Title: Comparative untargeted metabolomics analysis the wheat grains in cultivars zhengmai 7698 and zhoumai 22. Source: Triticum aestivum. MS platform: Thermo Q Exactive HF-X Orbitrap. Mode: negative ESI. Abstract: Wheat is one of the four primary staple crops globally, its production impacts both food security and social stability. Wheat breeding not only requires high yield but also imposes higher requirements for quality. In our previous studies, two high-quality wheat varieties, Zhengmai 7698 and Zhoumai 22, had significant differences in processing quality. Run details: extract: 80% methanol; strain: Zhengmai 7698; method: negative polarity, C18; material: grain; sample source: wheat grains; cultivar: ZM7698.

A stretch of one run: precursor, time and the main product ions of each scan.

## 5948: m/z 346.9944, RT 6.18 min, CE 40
Vs [>50%] at m/z 211.1337; 214.1262; 240.9889; 279.1214; 306.9877; 326.9951.
S [20-50%] at m/z 112.9845; 190.9924; 218.9865; 238.9925; 266.9923; 278.9910; 286.9996.
M [5-20%] at m/z 259.0006.

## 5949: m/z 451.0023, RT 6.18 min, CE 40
Vs [>50%] at m/z 226.9921; 240.9893; 246.9991; 267.0083; 278.9856; 287.0124; 306.9847; 307.0206; 346.9908.
S [20-50%] at m/z 216.2668; 300.9970; 326.9917; 327.0281; 430.9987.

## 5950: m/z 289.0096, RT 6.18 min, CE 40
Vs [>50%] at m/z 228.9884; 240.9886; 248.9964; 268.9882.
S [20-50%] at m/z 200.9962; 202.9924; 209.0024; 213.8539; 229.0082.
M [5-20%] at m/z 154.9920; 188.9968; 204.9911; 221.0050; 269.0154.

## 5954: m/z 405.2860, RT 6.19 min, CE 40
Vs [>50%] at m/z 240.9890; 260.9952; 281.0023.
S [20-50%] at m/z 301.0110; 324.9899; 365.0008; 385.0028.
M [5-20%] at m/z 236.9994; 276.9934; 296.9998; 304.9893; 321.0185; 344.9895; 359.2857.

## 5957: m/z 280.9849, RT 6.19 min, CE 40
Vs [>50%] at m/z 240.9886; 260.9990.
M [5-20%] at m/z 116.9946; 128.9957; 144.9900; 154.9917; 164.9960; 166.9917; 190.9926; 194.9872; 200.9965; 204.9889; 221.0054; 232.9868.

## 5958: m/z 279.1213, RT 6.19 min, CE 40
Vs [>50%] at m/z 211.1336; 238.9933.
S [20-50%] at m/z 190.9921; 192.9890; 218.9868; 259.0024; 279.1216.
M [5-20%] at m/z 116.9946; 130.9916; 142.9917; 180.9890; 211.0015; 214.1299; 231.0093.

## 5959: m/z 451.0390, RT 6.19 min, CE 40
Vs [>50%] at m/z 214.8690; 226.9922; 240.9890; 246.9985; 267.0081; 287.0132; 306.9796; 307.0174.
S [20-50%] at m/z 214.8431; 278.9903; 326.9916; 346.9996; 411.0032; 431.0043.

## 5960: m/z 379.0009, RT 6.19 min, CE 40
Vs [>50%] at m/z 174.9553.
S [20-50%] at m/z 146.9602; 242.9432; 290.9850; 318.9878; 338.9952; 359.0004; 379.0052.
M [5-20%] at m/z 112.9844; 240.9886; 250.9921; 252.9878; 278.9920; 298.9995.

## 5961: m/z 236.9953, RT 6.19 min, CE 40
Vs [>50%] at m/z 216.9890; 236.9969.
M [5-20%] at m/z 92.9946; 140.9947; 142.9917; 166.9920; 170.9869; 176.9958; 188.9964; 197.0048; 208.9862; 215.1486.
W [<5%] at m/z 149.0965; 216.9664.

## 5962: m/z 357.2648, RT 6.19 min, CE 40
Vs [>50%] at m/z 316.9908; 336.9995; 357.2653.
S [20-50%] at m/z 240.9885; 266.9865; 268.9884; 276.9940; 296.9994; 313.2749.
M [5-20%] at m/z 92.9947; 120.9896; 202.9929; 204.9915; 288.9948.

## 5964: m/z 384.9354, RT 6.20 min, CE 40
Vs [>50%] at m/z 112.9845.
M [5-20%] at m/z 180.9724; 240.9929; 248.9606; 276.9945; 278.9909; 281.0060; 304.9926; 324.9986; 344.9963; 365.0004.
W [<5%] at m/z 238.9970; 260.9961; 264.9940.

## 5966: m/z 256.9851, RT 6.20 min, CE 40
Vs [>50%] at m/z 92.9946; 216.9891; 256.9880.
S [20-50%] at m/z 140.9954; 208.9861; 228.9885; 236.9809; 237.0002.
M [5-20%] at m/z 108.9895; 142.9916; 170.9871; 188.9961; 190.9920; 209.0048.

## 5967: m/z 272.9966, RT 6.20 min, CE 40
Vs [>50%] at m/z 232.9870; 252.9935; 272.9953.
S [20-50%] at m/z 116.9947; 204.9921.
M [5-20%] at m/z 140.9950; 164.9952; 166.9920; 185.0017; 205.0104; 212.9966; 216.9890; 233.0071; 244.9877.

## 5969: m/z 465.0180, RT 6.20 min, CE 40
Vs [>50%] at m/z 216.0876; 252.9889; 300.9923; 321.0016; 341.0016; 465.0179.
S [20-50%] at m/z 152.9971; 261.0175; 272.9990; 280.9884; 281.0251; 361.0117; 397.1001; 445.0065.

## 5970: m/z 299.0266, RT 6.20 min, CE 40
Vs [>50%] at m/z 278.9911; 282.9950; 299.0300.
S [20-50%] at m/z 150.9878; 238.9930; 259.0009.
M [5-20%] at m/z 116.9945; 190.9924; 211.0015; 218.9867; 232.9833; 250.9921; 266.9634; 284.0371.

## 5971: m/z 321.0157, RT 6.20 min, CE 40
Vs [>50%] at m/z 240.9885; 252.9883; 260.9988; 300.9970.
S [20-50%] at m/z 116.9949; 204.9916; 212.9965; 216.9888; 232.9866; 236.9952; 254.9850; 272.9965; 280.9886; 281.0128.

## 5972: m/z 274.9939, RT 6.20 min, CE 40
Vs [>50%] at m/z 254.9902.
S [20-50%] at m/z 178.9925; 206.9893; 214.9925; 226.9927; 235.0030.
M [5-20%] at m/z 92.9946; 140.9948; 166.9940; 190.9925; 207.0075; 216.0727; 234.9823; 255.0188.

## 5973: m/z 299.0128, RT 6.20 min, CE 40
Vs [>50%] at m/z 278.9907; 282.9951.
S [20-50%] at m/z 150.9881; 190.9925; 218.9865; 238.9929; 259.0010; 266.9638.
M [5-20%] at m/z 116.9946; 204.9888; 210.9998; 228.9887; 232.9836; 250.9924.

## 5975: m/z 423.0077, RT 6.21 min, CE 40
Vs [>50%] at m/z 278.9859; 298.9922; 377.2913; 423.0041.
S [20-50%] at m/z 314.9931; 318.9989; 342.9892; 362.9967; 382.9931; 403.0052.
M [5-20%] at m/z 190.9944; 228.9921; 274.9991; 339.0089.

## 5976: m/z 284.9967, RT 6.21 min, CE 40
Vs [>50%] at m/z 216.9888; 244.9823; 264.9885; 284.9997.
S [20-50%] at m/z 178.9921.
M [5-20%] at m/z 116.9947; 120.9896; 146.9868; 176.9972; 194.9870; 197.0039; 217.2678; 224.9963; 256.9835.

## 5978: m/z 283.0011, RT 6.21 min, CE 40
Vs [>50%] at m/z 194.9872; 214.9922; 216.9890; 242.9909; 262.9980.
S [20-50%] at m/z 116.9946; 166.9936; 178.9924; 202.9943; 222.9832; 223.0017; 234.9993; 243.0159; 254.9845.

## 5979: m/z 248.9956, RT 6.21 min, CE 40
Vs [>50%] at m/z 112.9845.
S [20-50%] at m/z 228.9887; 248.9975.
M [5-20%] at m/z 116.9947; 178.9920.
W [<5%] at m/z 92.9947; 130.9915; 154.9916; 180.9730; 182.9867; 188.9966; 200.9963; 209.0034; 215.1960.

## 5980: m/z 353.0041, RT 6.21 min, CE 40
Vs [>50%] at m/z 216.9892; 228.9886; 264.9879; 266.9852; 292.9899; 312.9966; 332.9931.
S [20-50%] at m/z 178.9922; 226.9956; 248.9954; 252.9940; 273.0002; 284.9984; 338.0797.

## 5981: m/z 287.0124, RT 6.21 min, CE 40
Vs [>50%] at m/z 266.9905.
S [20-50%] at m/z 178.9922; 216.9889; 226.9927; 247.0001.
M [5-20%] at m/z 116.9945; 140.9948; 170.9867; 190.9920; 198.9986; 206.9895; 214.1418; 218.9863; 238.9923.

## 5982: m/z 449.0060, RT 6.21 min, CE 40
Vs [>50%] at m/z 217.8652; 449.0103.
S [20-50%] at m/z 214.9950; 228.9913; 264.9874; 284.9981; 305.0062; 325.0075; 348.9980; 359.2827; 368.9960; 388.9969; 408.9914; 429.0030.

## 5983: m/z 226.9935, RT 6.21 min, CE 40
Vs [>50%] at m/z 178.9920; 206.9898; 226.9924.
S [20-50%] at m/z 130.9825; 140.9948; 158.9777.
M [5-20%] at m/z 128.9947; 142.9917; 163.0003; 176.9955; 187.0014; 198.9989; 207.0079; 213.9426.

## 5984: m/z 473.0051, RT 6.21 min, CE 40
Vs [>50%] at m/z 213.9395; 328.9823.
S [20-50%] at m/z 213.9018; 213.9752; 240.9919; 260.9989; 278.9890; 300.9931; 324.9919; 348.9953; 368.9998; 389.0077; 392.9911; 453.0092.

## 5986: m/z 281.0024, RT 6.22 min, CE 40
Vs [>50%] at m/z 240.9886; 260.9989.
S [20-50%] at m/z 116.9946; 204.9889; 232.9823.
M [5-20%] at m/z 128.9953; 144.9899; 164.9953; 166.9919; 194.9869; 200.9963; 214.7607; 216.9888; 221.0054.

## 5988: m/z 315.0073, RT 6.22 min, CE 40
Vs [>50%] at m/z 228.9889; 266.9903; 274.9987; 294.9861.
S [20-50%] at m/z 178.9919; 206.9893; 216.9888; 226.9918; 244.9826; 246.9999; 254.9912; 295.0188.
M [5-20%] at m/z 110.9743; 235.0051.

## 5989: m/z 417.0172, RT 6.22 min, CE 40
Vs [>50%] at m/z 240.9898; 252.9875; 272.9967; 288.9950; 290.9854; 300.9941; 336.9989; 356.9920; 376.9970; 397.0013.
S [20-50%] at m/z 216.9926; 293.0046; 313.0088; 316.9932.

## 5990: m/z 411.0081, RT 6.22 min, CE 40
Vs [>50%] at m/z 411.0082.
S [20-50%] at m/z 264.9944; 302.9926; 310.9999; 330.9896; 350.9951; 370.9987; 391.0024.
M [5-20%] at m/z 214.9958; 218.9906; 226.9957; 256.9885; 262.9970; 267.0956.

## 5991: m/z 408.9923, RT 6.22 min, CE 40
Vs [>50%] at m/z 301.0006; 304.9825; 328.9932; 348.9987; 368.9927; 389.0020.
S [20-50%] at m/z 245.0059; 252.9932; 280.9890; 288.9953; 302.9919; 324.9880; 340.9927; 341.1048.

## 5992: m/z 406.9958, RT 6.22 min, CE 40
Vs [>50%] at m/z 290.9856; 326.9932; 339.0873; 346.9972; 366.9939; 387.0036.
S [20-50%] at m/z 92.9956; 170.9884; 190.9955; 216.9934; 252.9928; 265.0904; 302.9931; 318.9865.

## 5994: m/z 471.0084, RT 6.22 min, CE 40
Vs [>50%] at m/z 214.2018; 471.0134.
S [20-50%] at m/z 214.1766; 451.0156.
M [5-20%] at m/z 204.9920; 240.9909; 248.9985; 298.9962; 301.0106; 306.9833; 346.9989; 370.9888; 390.9874; 410.9964.

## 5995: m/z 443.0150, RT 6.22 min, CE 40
Vs [>50%] at m/z 443.0120.
S [20-50%] at m/z 102.9555; 214.1747; 214.2127; 238.9352; 250.9964; 342.9903; 362.9924; 374.2673; 375.2744; 383.0000; 403.0066; 423.0070.
M [5-20%] at m/z 202.9945.

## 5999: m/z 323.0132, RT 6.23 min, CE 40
Vs [>50%] at m/z 216.9891; 262.9936; 302.9922; 308.0695.
S [20-50%] at m/z 178.9923; 198.9984; 214.9925; 235.0005; 242.9862; 254.9895; 282.9846; 283.0101; 293.0458.
M [5-20%] at m/z 192.9891.

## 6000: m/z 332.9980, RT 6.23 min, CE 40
Vs [>50%] at m/z 292.9905; 333.0028.
S [20-50%] at m/z 178.9923; 216.8597; 216.9885; 244.9874; 252.9932; 264.9884; 266.9853; 273.0000; 312.9983.
M [5-20%] at m/z 140.9952; 228.9873; 284.9973.

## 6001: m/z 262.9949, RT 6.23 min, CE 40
Vs [>50%] at m/z 202.9921; 223.0011; 242.9897; 262.9969.
S [20-50%] at m/z 128.9946; 166.9918; 194.9869; 214.9949; 222.9826; 243.0108.
M [5-20%] at m/z 116.9947; 156.9894; 176.9955; 178.9919.

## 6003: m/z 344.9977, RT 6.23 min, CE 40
Vs [>50%] at m/z 264.9879; 284.9987; 304.9936; 324.9998; 327.2172.
S [20-50%] at m/z 190.9917; 228.9885; 247.2062; 256.9875; 265.2177; 276.9944; 309.2077.
M [5-20%] at m/z 278.9842; 280.9880.

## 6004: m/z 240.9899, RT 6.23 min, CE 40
Vs [>50%] at m/z 240.9928.
S [20-50%] at m/z 154.9918; 200.9967; 220.9864; 221.0058.
M [5-20%] at m/z 104.9529; 104.9948; 152.9952; 173.0013; 180.9924; 190.9943; 192.9917; 214.2132; 214.2399.

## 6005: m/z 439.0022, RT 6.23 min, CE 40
Vs [>50%] at m/z 213.7625; 371.2443; 439.0074.
S [20-50%] at m/z 358.9969; 378.9921; 398.9993; 419.0048.
M [5-20%] at m/z 178.9940; 264.9912; 266.9893; 300.9794; 302.9912; 330.9880; 338.9922.

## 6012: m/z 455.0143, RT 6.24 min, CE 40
Vs [>50%] at m/z 213.7543; 290.9861; 310.9919; 455.0098.
S [20-50%] at m/z 112.9857; 240.9930; 300.9846; 330.9984; 351.0058; 354.9895; 374.9985; 395.0028; 415.0032; 434.9999.

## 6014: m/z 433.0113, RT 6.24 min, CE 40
Vs [>50%] at m/z 240.9886; 268.9885; 288.9948; 433.0095.
S [20-50%] at m/z 214.8019; 214.8281; 229.0115; 249.0185; 309.0014; 329.0055; 352.9931; 372.9986; 393.0013; 413.0060.

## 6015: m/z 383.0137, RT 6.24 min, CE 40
Vs [>50%] at m/z 214.2200; 302.9922; 322.9917; 342.9952; 363.0025.
S [20-50%] at m/z 110.9747; 190.9921; 228.9889; 238.9927; 256.9827; 258.9992; 274.9932; 283.0005; 314.9929.

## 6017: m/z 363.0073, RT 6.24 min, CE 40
Vs [>50%] at m/z 302.9917; 322.9915; 342.9953.
S [20-50%] at m/z 158.9777; 256.9879; 283.0003.
M [5-20%] at m/z 190.9924; 214.9932; 228.9889; 238.9918; 252.9882; 262.9973; 274.9982; 314.9929.

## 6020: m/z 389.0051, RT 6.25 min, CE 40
Vs [>50%] at m/z 328.9920; 348.9984; 389.0041.
S [20-50%] at m/z 173.0019; 216.9889; 252.9885; 264.9935; 280.9899; 288.9948; 300.9949; 369.0010.
M [5-20%] at m/z 132.9912; 214.9955; 308.9895.

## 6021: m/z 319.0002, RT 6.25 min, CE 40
Vs [>50%] at m/z 278.9907; 298.9929; 318.9998.
S [20-50%] at m/z 116.9947; 202.9928; 204.9887; 232.9838; 238.9926; 250.9921; 259.0019.
M [5-20%] at m/z 166.9916; 190.9927; 218.9862; 290.9850.

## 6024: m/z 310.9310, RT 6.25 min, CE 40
Vs [>50%] at m/z 146.9601; 174.9552.
S [20-50%] at m/z 250.9931; 290.9908.
M [5-20%] at m/z 118.9651; 178.9917; 202.9920; 204.9891; 214.8838; 222.9994; 230.9863; 240.9883; 242.9440; 271.0036.

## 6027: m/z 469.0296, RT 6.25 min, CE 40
Vs [>50%] at m/z 264.9886; 284.9958; 305.0031; 325.0081.
S [20-50%] at m/z 278.9903; 300.9885; 345.0183; 409.0011; 429.0075; 449.0129.
M [5-20%] at m/z 112.9851; 302.9894; 368.9967; 388.9960.

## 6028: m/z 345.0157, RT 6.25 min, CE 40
Vs [>50%] at m/z 264.9877; 284.9987; 304.9956; 325.0006; 345.0114.
S [20-50%] at m/z 190.9918; 228.9883; 247.2068; 256.9877; 276.9943; 278.9843; 280.9814; 309.2072; 327.2178.

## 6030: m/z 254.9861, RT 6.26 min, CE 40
Vs [>50%] at m/z 254.9898.
S [20-50%] at m/z 214.9927; 235.0011.
M [5-20%] at m/z 92.9946; 140.9948; 166.9940; 178.9921; 194.9873; 206.9895.
W [<5%] at m/z 68.9946; 128.9947; 204.9909; 215.0124; 226.9926.

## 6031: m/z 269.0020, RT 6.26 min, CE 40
Vs [>50%] at m/z 228.9886; 248.9974.
S [20-50%] at m/z 240.9888.
M [5-20%] at m/z 116.9948; 152.9956; 154.9916; 178.9926; 182.9870; 188.9962; 200.9965; 202.9928; 209.0027; 215.9061; 220.9863.

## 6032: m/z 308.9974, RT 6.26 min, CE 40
Vs [>50%] at m/z 240.9887; 268.9884; 288.9954; 308.9959.
S [20-50%] at m/z 204.9890; 242.9851.
M [5-20%] at m/z 96.9588; 104.9528; 200.9958; 202.9922; 214.1654; 228.9931; 249.0012; 260.9951.

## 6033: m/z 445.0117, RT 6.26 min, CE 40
Vs [>50%] at m/z 214.7758; 214.8020; 252.9921; 300.9997; 364.9930; 385.0039; 404.9926; 424.9989.
S [20-50%] at m/z 202.9938; 228.9909; 240.9922; 272.9998; 280.9866; 321.0002.

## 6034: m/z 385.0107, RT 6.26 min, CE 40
Vs [>50%] at m/z 112.9845.
M [5-20%] at m/z 180.9725; 215.9289; 240.9926; 248.9601; 260.9956; 276.9938; 278.9907; 324.9974; 344.9919; 364.9970.
W [<5%] at m/z 281.0051; 296.9983; 304.9907.

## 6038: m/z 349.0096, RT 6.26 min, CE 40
Vs [>50%] at m/z 233.1157; 240.9928; 268.9886; 288.9949; 308.9948; 328.9926.
S [20-50%] at m/z 216.9884; 264.9944; 280.9893.
M [5-20%] at m/z 202.9932; 248.9974; 252.9932; 260.9951; 300.9986.

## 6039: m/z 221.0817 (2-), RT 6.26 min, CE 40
Vs [>50%] at m/z 154.9917.
S [20-50%] at m/z 192.9889; 200.9967; 221.0842.
M [5-20%] at m/z 69.0334; 71.0491; 104.9947; 121.0285; 134.0362; 152.9950; 173.0012; 177.0911; 180.9922; 181.0108.

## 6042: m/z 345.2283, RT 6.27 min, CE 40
Vs [>50%] at m/z 345.2283.
S [20-50%] at m/z 264.9880; 284.9990; 304.9962; 325.0003.
M [5-20%] at m/z 190.9915; 228.9881; 256.9879; 276.9940; 278.9906; 280.9816; 296.9969; 309.2073; 327.2181.

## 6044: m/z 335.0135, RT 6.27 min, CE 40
Vs [>50%] at m/z 228.9889; 266.9908; 294.9868; 314.9941.
S [20-50%] at m/z 178.9927; 210.9989; 226.9920; 247.0007; 274.9926.
M [5-20%] at m/z 190.9924; 216.9890; 231.0065; 254.9912; 300.9928.

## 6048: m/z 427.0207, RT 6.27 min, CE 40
Vs [>50%] at m/z 112.9858; 215.1372; 366.9959; 387.0047; 406.9974.
S [20-50%] at m/z 214.9954; 215.1639; 252.9938; 262.9965; 283.0041; 290.9915; 301.0064; 326.9962; 346.9919.

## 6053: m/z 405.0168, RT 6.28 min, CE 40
Vs [>50%] at m/z 240.9888; 260.9947; 281.0029; 405.0117.
S [20-50%] at m/z 301.0110; 324.9970; 344.9941; 364.9973; 385.0023.
M [5-20%] at m/z 92.9954; 254.9894; 276.9929; 278.9882; 304.9874.

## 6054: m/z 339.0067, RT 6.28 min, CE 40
Vs [>50%] at m/z 278.9916; 281.0455; 290.9919; 298.9987; 318.9942; 324.0642.
S [20-50%] at m/z 92.9946; 116.9947; 202.9920; 230.9859; 250.9929; 254.9902; 259.0034; 309.0409.

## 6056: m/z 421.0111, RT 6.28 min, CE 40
Vs [>50%] at m/z 215.1707; 340.9913; 401.0073; 421.0077.
S [20-50%] at m/z 228.9890; 256.9873; 264.9883; 292.9882; 320.9943; 360.9982; 380.9959.
M [5-20%] at m/z 266.9901; 276.9940; 300.9882.

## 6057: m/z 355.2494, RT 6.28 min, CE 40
Vs [>50%] at m/z 314.9829; 334.9951; 355.2498.
S [20-50%] at m/z 210.9985; 226.9916; 228.9887; 266.9843; 274.9929; 294.9830; 311.2593.
M [5-20%] at m/z 190.9929; 231.0058; 247.0008; 295.0077.

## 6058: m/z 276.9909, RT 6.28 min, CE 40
Vs [>50%] at m/z 256.9876; 276.9944.
S [20-50%] at m/z 228.9887; 236.9995.
M [5-20%] at m/z 140.9948; 178.9927; 188.9962; 190.9919; 192.9911; 209.0047; 214.8829; 216.9891; 248.9972; 257.0151.

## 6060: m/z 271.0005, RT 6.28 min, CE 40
Vs [>50%] at m/z 202.9925; 204.9890; 250.9923.
S [20-50%] at m/z 154.9918; 211.0012; 214.2575; 222.9994; 230.9897.
M [5-20%] at m/z 108.9895; 116.9946; 166.9915; 186.9983; 190.9946; 231.0112.

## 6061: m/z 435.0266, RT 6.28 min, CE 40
Vs [>50%] at m/z 214.2457; 240.9922; 290.9918; 326.9949; 330.9997; 354.9935; 374.9981; 395.0020; 415.0068.
S [20-50%] at m/z 190.9949; 202.9951; 271.0050; 310.9984; 314.9944.

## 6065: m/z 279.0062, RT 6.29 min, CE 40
Vs [>50%] at m/z 190.9923; 218.9869; 238.9932; 259.0013.
S [20-50%] at m/z 192.9896; 210.9992; 231.0086.
M [5-20%] at m/z 92.9945; 116.9947; 130.9915; 142.9917; 202.9920; 211.1331; 216.0024.

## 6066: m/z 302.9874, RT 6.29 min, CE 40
Vs [>50%] at m/z 216.9891; 282.9858.
S [20-50%] at m/z 116.9946; 166.9936; 214.9946; 235.0001; 242.9905; 254.9897; 262.9973; 283.0161.
M [5-20%] at m/z 92.9944; 198.9988; 215.8168; 223.0014.

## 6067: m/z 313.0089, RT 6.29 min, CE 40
Vs [>50%] at m/z 252.9934; 272.9995; 292.9897.
S [20-50%] at m/z 92.9946; 178.9921; 213.8768; 216.9886; 242.9852; 244.9877; 264.9884; 293.0117.
M [5-20%] at m/z 140.9948; 195.1386; 206.9870.

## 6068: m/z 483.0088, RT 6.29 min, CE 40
Vs [>50%] at m/z 279.0075; 290.9860; 483.0016.
S [20-50%] at m/z 240.9908; 252.9919; 259.0029; 299.0142; 301.0005; 318.9857; 319.0218; 338.9913; 358.9997; 379.0015; 463.0067.

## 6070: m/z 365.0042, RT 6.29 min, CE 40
Vs [>50%] at m/z 364.9990.
S [20-50%] at m/z 228.9915; 256.9871; 264.9926; 276.9880; 278.9851; 285.0020; 304.9922; 324.9982; 344.9906.
M [5-20%] at m/z 238.9925; 240.9916; 296.9946; 316.9891.

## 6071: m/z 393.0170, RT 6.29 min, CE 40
Vs [>50%] at m/z 215.8556; 264.9886; 292.9898; 312.9963; 332.9964; 352.9945; 372.9920.
S [20-50%] at m/z 228.9921; 240.9883; 266.9905; 276.9938; 284.9992; 324.9982; 325.2037.

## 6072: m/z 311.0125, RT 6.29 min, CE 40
Vs [>50%] at m/z 146.9602; 174.9553.
S [20-50%] at m/z 250.9937; 290.9909; 311.0165.
M [5-20%] at m/z 118.9654; 202.9922; 204.9886; 216.9886; 222.9996; 230.9859; 240.9882; 242.9441; 271.0027.

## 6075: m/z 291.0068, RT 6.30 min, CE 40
Vs [>50%] at m/z 202.9924; 204.9890; 222.9997; 230.9858; 250.9936; 271.0079.
S [20-50%] at m/z 154.9918; 186.9990; 240.9885; 242.9901; 270.9832.
M [5-20%] at m/z 92.9954; 116.9946; 166.9922.

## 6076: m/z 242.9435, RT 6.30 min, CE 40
Vs [>50%] at m/z 146.9603; 174.9554.
M [5-20%] at m/z 92.9958; 118.9651; 128.9949; 166.9920; 181.1591; 194.9872; 202.9915; 214.2675; 222.9795; 222.9980; 225.1491; 226.1530.

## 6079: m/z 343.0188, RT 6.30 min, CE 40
Vs [>50%] at m/z 302.9917; 322.9968.
S [20-50%] at m/z 214.9924; 216.9886; 235.0000; 256.9838; 262.9924; 283.0062.
M [5-20%] at m/z 112.9845; 193.0495; 201.1126; 228.9887; 242.9858; 252.9885.

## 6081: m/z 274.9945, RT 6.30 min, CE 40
Vs [>50%] at m/z 254.9900; 274.9930.
S [20-50%] at m/z 92.9945; 140.9949; 178.9918; 206.9870; 214.0415; 214.9947; 226.9922; 235.0028.
M [5-20%] at m/z 158.9882; 215.0138; 231.1392; 255.0182.

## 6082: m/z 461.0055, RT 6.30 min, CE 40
Vs [>50%] at m/z 213.8698; 461.0084.
S [20-50%] at m/z 152.9968; 300.9863; 401.0026; 421.0076; 441.0080.
M [5-20%] at m/z 240.9920; 257.0065; 268.9882; 296.9966; 314.9895; 352.9870; 380.9856.

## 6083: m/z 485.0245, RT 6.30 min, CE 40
Vs [>50%] at m/z 213.8707; 252.9923.
S [20-50%] at m/z 68.9950; 132.9904; 213.8238; 272.9992; 290.9887; 316.9877; 320.9997; 340.9866; 360.9914; 384.9955; 444.9942; 465.0131.

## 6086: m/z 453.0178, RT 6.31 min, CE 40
Vs [>50%] at m/z 112.9845.
S [20-50%] at m/z 248.9604.
M [5-20%] at m/z 180.9723; 300.9897; 413.0056; 433.0053; 453.0111.
W [<5%] at m/z 204.9921; 240.9926; 288.9933; 352.9965; 372.9974; 385.2285; 392.9974.

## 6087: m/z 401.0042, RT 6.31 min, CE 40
Vs [>50%] at m/z 340.9912; 401.0054.
S [20-50%] at m/z 214.9881; 228.9885; 256.9875; 276.9889; 290.9848; 296.9973; 300.9924; 320.9981; 332.2524; 360.9984; 380.9992.
M [5-20%] at m/z 266.9851.

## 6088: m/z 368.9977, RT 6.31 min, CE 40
Vs [>50%] at m/z 328.9926; 348.9985; 369.0030.
S [20-50%] at m/z 215.0652; 216.9893; 264.9901; 288.9955; 308.9984.
M [5-20%] at m/z 178.9920; 240.9931; 244.9832; 252.9935; 268.9888; 280.9889.

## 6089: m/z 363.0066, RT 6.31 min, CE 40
Vs [>50%] at m/z 302.9922; 322.9915; 342.9983.
S [20-50%] at m/z 158.9778; 256.9840; 262.9927; 283.0012.
M [5-20%] at m/z 214.9954; 215.9992; 226.9961; 228.9888; 266.9904; 274.9928; 314.9941.

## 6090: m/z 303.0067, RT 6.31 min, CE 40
Vs [>50%] at m/z 216.9890; 282.9862.
S [20-50%] at m/z 92.9946; 166.9920; 214.9922; 234.9996; 242.9908; 254.9901; 262.9976; 283.0163.
M [5-20%] at m/z 116.9948; 213.7772; 213.8037; 223.0017.

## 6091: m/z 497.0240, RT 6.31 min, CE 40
Vs [>50%] at m/z 216.7671; 264.9893; 332.9961.
S [20-50%] at m/z 292.9879; 300.9998; 312.9942; 353.0040; 373.0133; 376.9946; 393.0175; 416.9981; 437.0066; 457.0048; 477.0120.

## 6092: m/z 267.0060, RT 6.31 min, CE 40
Vs [>50%] at m/z 178.9922; 206.9872; 216.9889; 226.9926; 247.0003.
S [20-50%] at m/z 116.9947; 140.9948; 198.9986; 199.1338; 218.9860.
M [5-20%] at m/z 176.9963; 190.9921; 207.0082; 238.9917.

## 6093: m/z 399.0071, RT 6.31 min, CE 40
Vs [>50%] at m/z 331.2491.
S [20-50%] at m/z 353.2311; 399.0082.
M [5-20%] at m/z 193.0840; 217.8639; 252.9930; 290.9915; 298.9930; 313.2379; 318.9882; 338.9955; 359.0007; 379.0010.
W [<5%] at m/z 250.9969.

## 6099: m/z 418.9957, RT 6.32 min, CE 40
Vs [>50%] at m/z 215.2199; 228.9901; 234.9980; 255.0070; 266.9849; 294.9847; 314.9854; 338.9949; 358.9935; 378.9901; 399.0026.
S [20-50%] at m/z 214.9921; 275.0142; 290.9923.

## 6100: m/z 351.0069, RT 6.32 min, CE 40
Vs [>50%] at m/z 290.9920; 310.9923; 330.9952.
S [20-50%] at m/z 178.9915; 214.9920; 216.9886; 233.1156; 244.9840; 262.9979; 271.0013; 302.9923; 305.0710.
M [5-20%] at m/z 240.9883; 250.9971.

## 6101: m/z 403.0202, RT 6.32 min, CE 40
Vs [>50%] at m/z 278.9911; 300.9948; 302.9938; 314.9928; 322.9935; 342.9921; 362.9978; 383.0072.
S [20-50%] at m/z 92.9957; 190.9952; 266.9908; 274.9990; 295.0039; 298.9986.
